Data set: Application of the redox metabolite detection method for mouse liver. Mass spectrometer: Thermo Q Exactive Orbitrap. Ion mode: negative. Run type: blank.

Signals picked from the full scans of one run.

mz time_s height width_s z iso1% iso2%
121.030 989 2.9e5 12 - - -
94.993 994 2.2e5 6 - - -
312.172 994 3.0e4 6 - - -
392.864 995 2.6e4 21 - - -
115.076 998 3.1e5 11 - - -
100.040 998 2.9e4 18 - - -
135.971 1002 3.2e5 20 - - -
96.978 1002 6.3e4 9 - - -
91.022 1005 8.7e5 59 - - -
135.030 1006 1.1e5 583 - - -
134.986 1006 2.8e4 62 - - -
115.004 1006 2.4e4 24 - - -
121.030 1008 2.8e5 30 - - -
166.958 1008 2.7e4 35 - - -
93.019 1011 3.2e4 27 - - -
183.103 1012 2.4e4 44 - - -
96.977 1015 5.8e4 6 - - -
414.846 1018 2.5e4 6 - - -
93.019 1020 2.7e4 9 - - -
135.971 1024 3.3e5 71 - - -
115.076 1024 2.9e5 12 - - -
96.977 1026 5.8e4 17 - - -
169.992 1026 3.1e4 122 - - -
296.883 1026 2.8e4 15 - - -
131.071 1026 2.7e4 11 - - -
199.098 1027 3.0e4 33 - - -
394.966 1032 6.3e4 17 1 16 -
306.897 1032 2.5e4 7 - - -
121.030 1033 2.7e5 12 - - -
199.134 1036 2.5e4 45 - - -
93.019 1038 3.0e4 24 - - -
157.051 1041 2.5e4 24 - - -
220.936 1042 2.6e4 12 - - -
221.182 1042 2.6e4 6 - - -
234.158 1042 2.5e4 12 - - -
121.030 1044 2.8e5 26 - - -
406.903 1048 7.4e4 220 - - -
94.993 1048 2.9e5 54 - - -
328.925 1048 1.7e5 246 - - -
115.076 1050 3.4e5 15 - - -
131.071 1051 2.5e4 44 - - -
140.966 1054 4.0e4 124 - - -
163.113 1054 2.5e4 17 - - -
157.909 1057 2.4e4 8 - - -
117.056 1059 2.6e4 98 - - -
96.977 1060 5.5e4 17 - - -
89.024 1062 2.4e5 91 - - -
158.909 1063 3.2e4 29 - - -
220.936 1063 2.5e4 6 - - -
156.908 1065 7.8e4 35 - - -
96.977 1065 4.9e4 8 - - -
232.937 1065 2.5e4 50 - - -
329.925 1066 3.2e4 37 - - -
166.957 1068 2.7e4 27 - - -
151.077 1068 2.5e4 18 - - -
115.076 1069 3.0e5 8 - - -
94.993 1071 3.2e5 24 - - -
154.960 1071 1.1e5 226 - - -
99.045 1072 3.7e4 42 - - -
221.182 1072 2.4e4 9 - - -
114.020 1074 2.7e4 91 - - -
160.910 1075 2.5e4 44 - - -
87.045 1077 1.3e5 11 - - -
115.076 1078 3.2e5 6 - - -
121.030 1078 2.7e5 23 - - -
250.948 1081 1.9e5 226 - - -
330.922 1081 2.6e4 11 - - -
252.944 1081 2.4e4 9 - - -
332.897 1083 3.5e4 53 - - -
174.955 1083 2.6e4 51 - - -
251.947 1083 2.6e4 30 - - -
115.076 1084 2.9e5 18 - - -
91.022 1089 8.3e5 32 - - -
183.103 1089 2.6e4 62 - - -
241.145 1091 2.4e4 37 - - -
94.981 1092 1.5e6 24 - - -
135.971 1094 2.9e5 56 - - -
154.948 1095 9.4e4 51 - - -
314.886 1095 9.1e4 185 - - -
96.978 1097 4.9e4 20 - - -
93.019 1097 3.6e4 32 - - -
168.961 1097 3.1e4 130 - - -
166.023 1097 2.4e4 161 - - -
94.981 1098 1.4e6 71 - - -
354.879 1098 5.8e4 223 1 23 -
336.868 1103 4.3e4 74 - - -
115.076 1106 2.9e5 9 - - -
220.147 1106 3.4e4 6 - - -
94.993 1109 3.3e5 41 - - -
93.019 1113 3.0e4 6 - - -
228.205 1113 2.8e4 6 - - -
159.066 1113 2.8e4 91 - - -
93.019 1118 2.5e4 8 - - -
96.977 1121 4.9e4 6 - - -
94.993 1125 3.2e5 11 - - -
96.977 1125 5.3e4 6 - - -
115.076 1127 3.0e5 5 - - -
131.071 1128 2.5e4 14 - - -
93.019 1134 3.2e4 17 - - -
116.929 1140 4.3e5 56 - - -
